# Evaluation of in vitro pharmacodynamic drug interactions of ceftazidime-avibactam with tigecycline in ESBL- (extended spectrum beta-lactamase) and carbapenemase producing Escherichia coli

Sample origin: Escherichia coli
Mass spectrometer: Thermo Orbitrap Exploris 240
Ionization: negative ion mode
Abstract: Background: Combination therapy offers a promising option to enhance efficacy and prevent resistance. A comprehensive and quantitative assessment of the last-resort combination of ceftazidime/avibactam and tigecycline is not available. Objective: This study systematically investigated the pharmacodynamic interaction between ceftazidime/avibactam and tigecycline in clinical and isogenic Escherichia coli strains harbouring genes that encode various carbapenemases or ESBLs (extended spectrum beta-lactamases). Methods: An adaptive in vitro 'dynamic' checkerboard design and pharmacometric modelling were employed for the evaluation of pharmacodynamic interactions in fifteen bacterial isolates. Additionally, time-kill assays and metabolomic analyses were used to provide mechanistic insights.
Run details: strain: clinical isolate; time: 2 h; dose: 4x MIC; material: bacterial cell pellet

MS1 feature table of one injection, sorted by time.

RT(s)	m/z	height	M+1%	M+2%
528	159.078	1.1e6	4	-
528	179.038	4.9e5	-	-
528	352.214	2.2e5	-	-
528	244.055	2.0e5	-	-
528	294.179	1.1e5	-	-
528	688.492	9.8e4	57	-
528	61.021	7.2e4	-	-
529	403.001	1.1e6	10	-
529	320.997	6.8e5	-	-
529	241.081	5.3e5	-	-
529	65.015	1.3e5	-	-
529	463.013	1.2e5	-	-
529	485.004	9.2e5	-	-
529	61.226	8.1e5	-	-
529	649.009	5.4e5	-	-
529	656.997	2.0e5	-	-
529	345.016	1.7e5	-	-
529	388.985	1.1e5	-	-
530	116.973	2.1e6	-	-
530	280.979	1.1e6	-	-
530	567.006	7.2e5	-	-
530	809.022	4.5e5	-	-
530	731.012	2.6e5	-	-
530	554.007	2.4e5	-	-
530	362.982	1.5e6	-	-
530	526.988	1.2e6	-	-
530	118.970	7.6e5	-	-
530	364.979	6.7e5	-	-
530	865.028	6.0e5	-	-
530	305.094	5.0e5	-	-
530	447.035	5.0e5	-	-
530	446.982	4.8e5	-	-
530	772.996	1.6e5	-	-
531	444.985	1.6e6	-	-
531	305.008	6.9e5	-	-
531	358.996	6.1e5	-	-
531	440.998	4.4e5	-	-
531	469.166	3.5e5	-	-
531	427.019	2.2e5	-	-
531	550.856	2.2e5	-	-
532	608.991	8.4e5	-	-
532	690.994	5.2e5	-	-
532	76.256	4.0e5	-	-
532	276.992	2.8e5	-	-
532	70.338	1.5e6	-	-
532	756.039	1.2e6	-	-
532	783.025	1.2e6	25	-
532	79.450	6.0e5	-	-
532	96.758	4.7e5	-	-
532	831.537	4.5e5	-	-
532	117.259	2.9e5	-	-
532	198.976	2.6e5	-	-
532	127.997	2.5e5	-	-
532	88.561	1.7e5	-	-
533	390.035	5.9e5	-	-
533	528.985	3.9e5	-	-
533	523.001	3.9e5	-	-
533	282.976	3.4e5	-	-
533	70.449	2.1e5	-	-
534	387.010	1.5e6	-	-
534	838.544	1.4e6	-	-
534	387.014	1.4e6	-	-
534	797.543	1.4e6	-	-
534	879.546	1.1e6	-	-
534	872.036	6.6e5	63	-
534	375.016	3.4e5	-	-
534	826.019	2.3e5	-	-
534	610.988	2.1e5	-	-
534	790.033	6.3e5	-	-
534	756.541	5.9e5	53	-
534	386.926	4.6e5	-	-
534	387.134	4.4e5	-	-
534	605.004	3.3e5	-	-
534	727.019	2.9e5	-	-
534	61.338	2.5e5	-	-
535	305.034	1.1e6	-	-
535	831.035	1.1e6	-	-
535	225.024	8.3e5	-	-
535	702.026	6.1e5	-	-
535	96.758	4.2e5	-	-
535	539.021	3.7e5	-	-
535	636.043	3.4e5	-	-
535	469.172	2.9e5	-	-
535	790.535	2.5e5	-	-
535	387.040	1.3e6	-	-
535	469.047	9.2e5	-	-
535	387.129	5.6e5	-	-
535	117.257	2.0e5	-	-
535	155.033	1.9e5	-	-
536	880.047	1.2e6	-	-
536	551.060	5.3e5	-	-
536	305.040	4.7e5	-	-
536	472.037	4.2e5	-	-
536	468.895	2.5e5	-	-
536	137.759	2.2e5	-	-
536	82.003	1.5e5	-	-
537	140.994	1.6e6	-	-
537	374.015	1.1e6	-	-
537	365.032	4.0e5	-	-
537	656.996	3.0e5	-	-
